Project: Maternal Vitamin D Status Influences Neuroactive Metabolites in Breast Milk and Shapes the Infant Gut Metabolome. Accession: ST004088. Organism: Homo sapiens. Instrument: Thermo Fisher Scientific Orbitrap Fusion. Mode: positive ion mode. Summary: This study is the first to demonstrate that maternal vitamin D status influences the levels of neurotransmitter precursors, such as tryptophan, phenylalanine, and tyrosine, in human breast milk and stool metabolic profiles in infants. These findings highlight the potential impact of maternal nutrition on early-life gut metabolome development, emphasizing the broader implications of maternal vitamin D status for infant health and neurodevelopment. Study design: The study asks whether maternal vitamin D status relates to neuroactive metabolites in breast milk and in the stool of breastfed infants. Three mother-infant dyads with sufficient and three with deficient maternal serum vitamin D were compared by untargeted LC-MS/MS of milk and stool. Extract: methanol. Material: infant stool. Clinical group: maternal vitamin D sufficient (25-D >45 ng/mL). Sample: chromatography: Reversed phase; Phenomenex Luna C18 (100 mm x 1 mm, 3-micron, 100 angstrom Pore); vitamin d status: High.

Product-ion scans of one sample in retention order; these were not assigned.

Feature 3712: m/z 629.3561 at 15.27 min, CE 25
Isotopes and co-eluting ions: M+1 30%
strong (>30%): 531.391 549.401
medium (5-30%): 202.078 532.394 550.404
weak (<5%): 89.060 105.998 177.112 351.876 455.439 558.290

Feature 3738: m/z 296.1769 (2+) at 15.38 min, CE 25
strong (>30%): 85.028 173.543 202.078 299.062
medium (5-30%): 86.531 91.054 92.772 105.070 119.187 130.104 144.102 173.550 180.612 228.102 235.667 291.882 316.129 329.515 367.926 384.461 443.390 526.169

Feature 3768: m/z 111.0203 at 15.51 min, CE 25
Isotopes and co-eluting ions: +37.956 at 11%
strong (>30%): 87.004 96.009 97.009
medium (5-30%): 69.045 72.937 90.948 99.013 106.015 108.958
weak (<5%): 55.934 77.999 88.004 99.948 101.017 111.020

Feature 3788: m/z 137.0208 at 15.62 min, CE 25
strong (>30%): 109.011
medium (5-30%): 95.049

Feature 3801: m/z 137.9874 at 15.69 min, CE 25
strong (>30%): 110.014 111.006
medium (5-30%): 95.049 96.052 120.045

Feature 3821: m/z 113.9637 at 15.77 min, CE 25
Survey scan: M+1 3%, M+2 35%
strong (>30%): 69.070 71.029 79.054 80.034 86.060 91.057 96.081 97.065 98.919

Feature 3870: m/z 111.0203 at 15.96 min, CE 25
strong (>30%): 87.004 88.004
medium (5-30%): 69.045 72.937 77.999 90.948 97.009 108.958
weak (<5%): 96.009

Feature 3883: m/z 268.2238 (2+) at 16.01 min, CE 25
strong (>30%): 95.049 268.224 364.242 392.274
medium (5-30%): 77.185 125.005 150.940 173.546 180.932 191.592 202.078 222.833 225.110 280.300 345.026 350.226 378.258 378.521 406.290 420.305 434.322 490.383

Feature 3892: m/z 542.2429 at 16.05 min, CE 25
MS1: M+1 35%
strong (>30%): 460.191 461.196 519.228
medium (5-30%): 115.959 133.970 202.078 442.180 443.187 458.175 479.207 502.223 520.232
weak (<5%): 74.981 84.038 86.122 150.936 295.894 313.381 391.999 459.175 501.222

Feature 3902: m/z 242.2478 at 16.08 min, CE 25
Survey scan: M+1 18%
strong (>30%): 242.248
medium (5-30%): 55.054 71.957 95.086 109.101 155.082 186.958 202.078

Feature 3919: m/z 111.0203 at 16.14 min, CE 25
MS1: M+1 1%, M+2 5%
strong (>30%): 87.004 88.004
medium (5-30%): 69.045 72.937 77.999 90.948 96.009 97.010
weak (<5%): 57.935 99.948 108.958

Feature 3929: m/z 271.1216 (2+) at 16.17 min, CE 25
strong (>30%): 150.934 150.977 154.800 173.543 189.962 202.078 204.760 207.972 297.229 502.416
medium (5-30%): 80.430 199.057 238.835 498.629

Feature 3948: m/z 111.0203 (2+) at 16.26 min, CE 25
strong (>30%): 87.004 96.009 97.009 98.512 113.964 131.974
medium (5-30%): 69.045 72.937 87.506 88.004 90.948 99.512 106.015 108.518 111.020 115.964 133.975 154.990 202.078
weak (<5%): 77.999 156.991 173.542

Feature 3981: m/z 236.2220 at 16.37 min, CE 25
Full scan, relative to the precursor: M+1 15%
strong (>30%): 67.009 154.967 172.977 179.107 195.088 202.078

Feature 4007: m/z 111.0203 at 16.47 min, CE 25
strong (>30%): 87.004 88.004
medium (5-30%): 69.045 72.937 77.999 90.948 96.009 97.009 108.958
weak (<5%): 57.935 99.948

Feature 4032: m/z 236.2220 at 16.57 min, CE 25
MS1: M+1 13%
strong (>30%): 59.049 92.036 101.855 149.961 150.906 150.928 150.950 172.977 179.107 195.088 202.078 208.109

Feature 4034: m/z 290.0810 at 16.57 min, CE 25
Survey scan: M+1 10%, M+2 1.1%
strong (>30%): 146.002 210.018 263.094
medium (5-30%): 115.992 117.971 118.942 127.992 129.971 146.974 169.018 173.997 185.026 192.008 202.078 205.052 215.024 233.036 239.153 246.055 262.099 286.111 290.080

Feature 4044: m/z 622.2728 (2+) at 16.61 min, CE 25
strong (>30%): 343.166
medium (5-30%): 136.931 140.607 150.935 166.064 173.545 202.078 212.710 223.304 223.889 286.122 344.169 405.079 407.075 412.484 466.232 467.239 498.225 528.149
weak (<5%): 133.445

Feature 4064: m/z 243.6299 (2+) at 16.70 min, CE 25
strong (>30%): 78.130 83.928 96.749 110.246 153.519 168.536 173.543 173.549 202.078 226.181 266.254 315.007
medium (5-30%): 79.769

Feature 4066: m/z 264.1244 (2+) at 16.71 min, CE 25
strong (>30%): 223.064 225.043
medium (5-30%): 82.267 84.792 92.811 113.117 141.971 171.795 173.541 173.548 202.078 210.493 222.097 224.065 226.042 232.122 239.942 240.370 241.128 363.974 373.898 421.591

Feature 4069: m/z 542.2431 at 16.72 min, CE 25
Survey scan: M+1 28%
strong (>30%): 442.180 443.186 460.190 461.195 519.227
medium (5-30%): 388.169 402.148 414.184 424.169 425.176 432.195 433.199 440.164 445.166 450.207 478.202 479.208 496.212 497.218 501.217 502.222 520.231

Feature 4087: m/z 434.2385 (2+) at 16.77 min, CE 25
strong (>30%): 353.248 393.298 434.240 443.189
medium (5-30%): 150.933 150.939 173.545 202.078 309.124 335.237 354.251 371.258 372.263 389.268 394.300 416.229 425.178 425.235 426.182 444.193 584.251 718.469

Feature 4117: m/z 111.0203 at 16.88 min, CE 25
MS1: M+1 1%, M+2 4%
strong (>30%): 87.004 96.009 97.009
medium (5-30%): 69.045 72.937 77.999 88.004 90.948 99.014 106.015 108.958 111.020
weak (<5%): 55.054 57.907 65.086 99.948 100.011

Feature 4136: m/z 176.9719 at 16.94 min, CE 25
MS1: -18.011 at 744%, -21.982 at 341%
strong (>30%): 136.021
medium (5-30%): 66.901 106.854 114.971 142.075 147.144 176.973

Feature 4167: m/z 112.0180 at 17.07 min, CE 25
strong (>30%): 88.004 89.002 97.010
medium (5-30%): 98.007

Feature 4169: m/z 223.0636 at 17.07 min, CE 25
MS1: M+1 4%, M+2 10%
strong (>30%): 113.964 131.974 132.959 141.959 155.975 159.969 177.956 200.973
medium (5-30%): 103.956 108.080 114.948 117.037 137.964 149.023 154.990 156.982 174.992 177.128 178.991 182.985 202.078 223.064

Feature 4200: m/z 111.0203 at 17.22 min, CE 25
strong (>30%): 77.999 87.004 88.004
medium (5-30%): 69.045 72.937 90.948 96.009 97.010 108.958
weak (<5%): 99.948

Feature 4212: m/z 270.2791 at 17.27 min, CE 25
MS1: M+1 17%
strong (>30%): 270.279
medium (5-30%): 58.052 58.992 67.054 91.005 97.054 108.924 152.124 157.177 202.078

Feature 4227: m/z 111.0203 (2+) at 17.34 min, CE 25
strong (>30%): 87.004 96.009 97.009 98.512 113.964 131.974
medium (5-30%): 69.045 72.937 88.004 90.948 99.013 99.512 106.015 108.517 108.958 111.020 115.964 116.972 133.975 154.990 156.990 202.078

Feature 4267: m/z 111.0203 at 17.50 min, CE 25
strong (>30%): 87.004 88.004
medium (5-30%): 69.045 72.937 77.999 90.948 96.009 97.009 108.958
weak (<5%): 52.984 68.980

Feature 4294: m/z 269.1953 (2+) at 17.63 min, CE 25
strong (>30%): 95.049 99.551 202.078 236.612
medium (5-30%): 71.948 98.077 116.972 116.991 118.967 133.980 138.091 150.930 150.941 162.080 168.605 227.605 236.116 237.113 248.119 288.552 291.224 296.386

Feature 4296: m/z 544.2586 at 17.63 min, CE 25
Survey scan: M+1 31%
strong (>30%): 408.175 426.185 444.195 462.206
medium (5-30%): 406.159 409.179 424.169 427.189 445.200 463.211 480.217 481.219 485.222 503.234 521.243
weak (<5%): 136.022 202.078 390.163 396.173 425.172 498.227 504.236

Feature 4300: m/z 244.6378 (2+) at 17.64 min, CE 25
strong (>30%): 88.825 140.834 145.101 159.045 161.987 173.542 173.549 185.133 202.078 206.353 210.597 226.181 227.143 230.152 333.464 372.122 386.766 401.003 428.220 428.796

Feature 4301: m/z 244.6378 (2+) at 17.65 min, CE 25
strong (>30%): 124.087 145.101 173.543 173.551 202.078 234.614 247.169
medium (5-30%): 77.970 81.804 90.783 102.056 162.229 175.101 176.971 182.151 213.743 266.931

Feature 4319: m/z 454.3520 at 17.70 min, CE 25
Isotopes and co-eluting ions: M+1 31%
strong (>30%): 454.353
medium (5-30%): 121.156 150.934 193.240 202.078 313.021

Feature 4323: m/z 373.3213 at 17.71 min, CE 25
strong (>30%): 355.262
medium (5-30%): 213.164 245.154 319.242 337.252 356.266
weak (<5%): 101.060 111.044 129.055 145.101 147.065 159.117 199.148 209.132 227.143 227.179 241.195 247.169 254.203 273.185

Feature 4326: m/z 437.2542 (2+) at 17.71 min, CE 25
strong (>30%): 202.078 355.264 356.267
medium (5-30%): 119.762 122.254 145.514 150.815 150.897 150.930 150.937 150.944 150.957 150.970 157.314 164.669 173.544 207.654 220.735 277.633 377.230 409.184 625.967

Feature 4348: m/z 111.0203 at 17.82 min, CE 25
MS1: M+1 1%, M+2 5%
strong (>30%): 87.004 88.004
medium (5-30%): 69.045 72.937 77.999 90.948 97.009 108.958
weak (<5%): 65.885

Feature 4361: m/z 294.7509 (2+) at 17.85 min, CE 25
strong (>30%): 82.404 83.819 88.662 89.968 104.823 128.228 144.198 154.110 167.431 173.550 202.078 215.880 220.129 234.605 238.140 277.181 377.554 424.915 514.594
medium (5-30%): 75.155 82.034

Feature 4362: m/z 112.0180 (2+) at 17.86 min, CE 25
strong (>30%): 88.004 89.002 99.512 100.510 115.964 117.959
medium (5-30%): 67.433 69.809 79.996 88.503 88.506 97.009 98.007 116.972 123.422 133.975 135.970 150.912 150.933 150.944 173.545 202.078

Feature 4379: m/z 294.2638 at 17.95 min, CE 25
strong (>30%): 59.049 89.977 101.060 150.930 150.936 183.813 187.826 202.078 220.129 249.207

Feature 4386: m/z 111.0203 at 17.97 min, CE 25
strong (>30%): 87.004 88.004
medium (5-30%): 69.045 72.937 77.999 90.948 96.009 97.009 108.958
weak (<5%): 78.999 99.014 100.011

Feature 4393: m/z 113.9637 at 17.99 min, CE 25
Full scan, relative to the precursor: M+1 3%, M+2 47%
strong (>30%): 68.049 69.070 71.029 79.054 86.060 96.081
medium (5-30%): 71.086 82.058 83.911

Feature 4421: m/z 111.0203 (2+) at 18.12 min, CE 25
strong (>30%): 87.004 88.004 113.964
medium (5-30%): 69.045 77.999 87.506 88.503 89.507 90.948 96.009 97.010 98.512 99.512 115.964 116.972 131.974 133.975
weak (<5%): 72.937 78.501 88.506 138.980 202.078

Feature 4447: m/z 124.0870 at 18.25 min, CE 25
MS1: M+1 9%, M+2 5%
strong (>30%): 124.087
medium (5-30%): 81.070 88.023 90.020 96.044 111.901
weak (<5%): 64.945 82.053 100.033

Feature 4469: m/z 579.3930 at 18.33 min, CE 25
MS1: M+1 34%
strong (>30%): 137.083
medium (5-30%): 76.937 96.942 126.932 202.078 275.874 377.299 395.310 396.315

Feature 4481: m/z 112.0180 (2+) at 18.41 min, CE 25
strong (>30%): 88.004 89.002 97.010 115.964
medium (5-30%): 59.852 65.409 71.639 78.999 79.498 88.503 88.506 98.007 99.512 100.510 116.972 117.959 118.968 123.789 133.975 135.970 173.549 202.078

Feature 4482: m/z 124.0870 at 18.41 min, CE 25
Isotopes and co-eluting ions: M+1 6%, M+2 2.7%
strong (>30%): 124.087
medium (5-30%): 79.018 81.014 96.044
weak (<5%): 56.938

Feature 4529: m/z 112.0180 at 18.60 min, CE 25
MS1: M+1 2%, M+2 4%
strong (>30%): 88.004 89.002
medium (5-30%): 97.010 98.007

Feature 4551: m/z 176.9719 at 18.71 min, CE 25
strong (>30%): 136.022 149.023
medium (5-30%): 121.028 150.934
weak (<5%): 130.010 134.072 152.917

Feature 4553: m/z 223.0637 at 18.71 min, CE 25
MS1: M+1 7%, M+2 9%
strong (>30%): 113.964 149.023 155.975 177.956 200.972
medium (5-30%): 91.055 112.967 114.948 131.974 132.959 137.963 141.959 154.990 156.983 158.972 159.969 174.993 177.054 178.991 182.985 202.078 223.063

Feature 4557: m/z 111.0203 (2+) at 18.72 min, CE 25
strong (>30%): 87.004 88.004 113.964
medium (5-30%): 69.045 77.999 88.503 89.507 90.948 96.009 97.010 98.512 99.512 115.964 131.974 133.975 202.078
weak (<5%): 72.937 87.506 99.014 111.020 116.972 154.990

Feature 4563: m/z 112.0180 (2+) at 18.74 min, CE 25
strong (>30%): 88.004 89.002 97.010 99.512 115.964 117.959
medium (5-30%): 53.057 60.275 79.498 81.628 87.768 88.503 98.007 100.510 109.515 116.972 118.967 133.975 135.970 173.541 173.549 202.078

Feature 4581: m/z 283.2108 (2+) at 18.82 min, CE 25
strong (>30%): 95.049 99.551
medium (5-30%): 90.063 94.041 100.053 110.096 117.048 120.064 125.005 127.570 138.091 139.551 162.080 170.063 173.546 184.054 202.078 283.211
weak (<5%): 89.060 100.549 133.086 408.233

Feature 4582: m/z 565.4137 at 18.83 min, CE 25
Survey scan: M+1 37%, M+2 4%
strong (>30%): 137.083 381.330
medium (5-30%): 132.071 138.087 349.358 382.335 519.422 520.425 565.415
weak (<5%): 111.092 152.029 202.078 350.363 474.365

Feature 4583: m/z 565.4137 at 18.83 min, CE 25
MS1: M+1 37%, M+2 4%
strong (>30%): 137.083 381.330
medium (5-30%): 138.087 382.335 519.422 520.426 565.416
weak (<5%): 100.099 111.092 132.072 150.937 202.078 349.358 350.362 383.340 474.366 521.425

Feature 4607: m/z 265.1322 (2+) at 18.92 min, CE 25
strong (>30%): 173.547 202.078 223.064 223.691 224.065 225.043 225.060 226.042 391.594
medium (5-30%): 76.055 82.369 98.832 99.167 102.899 111.389 152.393 171.765 238.442 252.522 262.060

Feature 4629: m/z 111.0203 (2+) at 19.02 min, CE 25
strong (>30%): 87.004 96.009 97.009 98.512 108.518 113.964 115.964 131.974
medium (5-30%): 69.045 88.004 90.948 96.511 99.512 100.011 106.015 111.020 116.972 133.975 154.990 156.991 173.548 202.078

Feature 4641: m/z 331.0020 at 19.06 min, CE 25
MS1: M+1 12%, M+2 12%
strong (>30%): 98.984
medium (5-30%): 174.992 176.989 252.997
weak (<5%): 100.988 171.014 202.078 254.995

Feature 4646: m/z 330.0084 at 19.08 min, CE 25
strong (>30%): 98.984
medium (5-30%): 174.992 176.989 252.997
weak (<5%): 171.014 251.000
